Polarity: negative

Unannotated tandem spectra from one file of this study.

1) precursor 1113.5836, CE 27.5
	ion at 116.929, 4
	ion at 407.332, 3
	ion at 469.333, 7
	ion at 470.337, 5
	ion at 471.348, 55
	ion at 472.351, 8
	ion at 481.153, 6
	ion at 482.155, 3
	ion at 540.166, 2
	ion at 555.188, 4
	ion at 572.156, 6
	ion at 641.227, 9
	ion at 642.230, 3
	ion at 1113.581, 100

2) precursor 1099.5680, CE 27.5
	ion at 481.150, 8
	ion at 495.167, 13
	ion at 496.170, 4
	ion at 540.168, 3
	ion at 551.193, 44
	ion at 552.196, 12
	ion at 572.155, 4
	ion at 586.171, 4
	ion at 627.211, 100
	ion at 628.213, 29

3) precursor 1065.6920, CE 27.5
	ion at 485.328, 4
	ion at 501.323, 6
	ion at 503.337, 48
	ion at 504.341, 9
	ion at 563.359, 100
	ion at 564.363, 21

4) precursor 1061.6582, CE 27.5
	ion at 469.333, 5
	ion at 487.343, 50
	ion at 488.346, 9
	ion at 513.285, 7
	ion at 547.363, 100
	ion at 548.367, 21
	ion at 559.327, 3

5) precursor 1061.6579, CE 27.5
	ion at 469.332, 5
	ion at 487.342, 47
	ion at 488.346, 9
	ion at 513.285, 7
	ion at 547.363, 100
	ion at 548.367, 20

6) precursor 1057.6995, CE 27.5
	ion at 73.029, 3
	ion at 405.317, 4
	ion at 449.306, 6
	ion at 451.321, 6
	ion at 467.316, 46
	ion at 468.320, 12
	ion at 469.331, 50
	ion at 470.336, 9
	ion at 527.337, 95
	ion at 528.341, 27
	ion at 529.352, 100
	ion at 530.356, 19

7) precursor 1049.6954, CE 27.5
	ion at 469.332, 5
	ion at 487.342, 51
	ion at 488.346, 9
	ion at 547.363, 100
	ion at 548.367, 20

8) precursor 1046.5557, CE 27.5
	ion at 78.959, 52
	ion at 116.929, 94
	ion at 127.936, 40
	ion at 152.995, 45
	ion at 273.036, 50
	ion at 293.212, 100
	ion at 330.713, 56
	ion at 424.243, 44
	ion at 490.104, 46
	ion at 529.355, 46
	ion at 609.945, 44
	ion at 630.536, 45
	ion at 682.993, 46
	ion at 850.170, 54

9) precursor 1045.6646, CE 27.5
	ion at 467.317, 4
	ion at 485.327, 44
	ion at 486.330, 8
	ion at 499.306, 6
	ion at 545.348, 100
	ion at 546.351, 20

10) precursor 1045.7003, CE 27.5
	ion at 73.030, 3
	ion at 393.318, 4
	ion at 437.306, 8
	ion at 451.322, 5
	ion at 455.316, 51
	ion at 456.320, 9
	ion at 469.332, 50
	ion at 470.336, 8
	ion at 515.337, 100
	ion at 516.341, 18
	ion at 529.353, 95
	ion at 530.356, 19

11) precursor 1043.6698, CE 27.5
	ion at 451.321, 7
	ion at 469.332, 49
	ion at 470.335, 9
	ion at 529.352, 100
	ion at 530.356, 19

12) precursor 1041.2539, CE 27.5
	ion at 108.022, 5
	ion at 151.004, 9
	ion at 152.012, 7
	ion at 161.025, 7
	ion at 243.030, 7
	ion at 255.030, 21
	ion at 271.024, 41
	ion at 300.027, 76
	ion at 301.035, 41
	ion at 315.072, 6
	ion at 463.088, 100
	ion at 464.091, 13
	ion at 477.103, 19
	ion at 477.197, 5
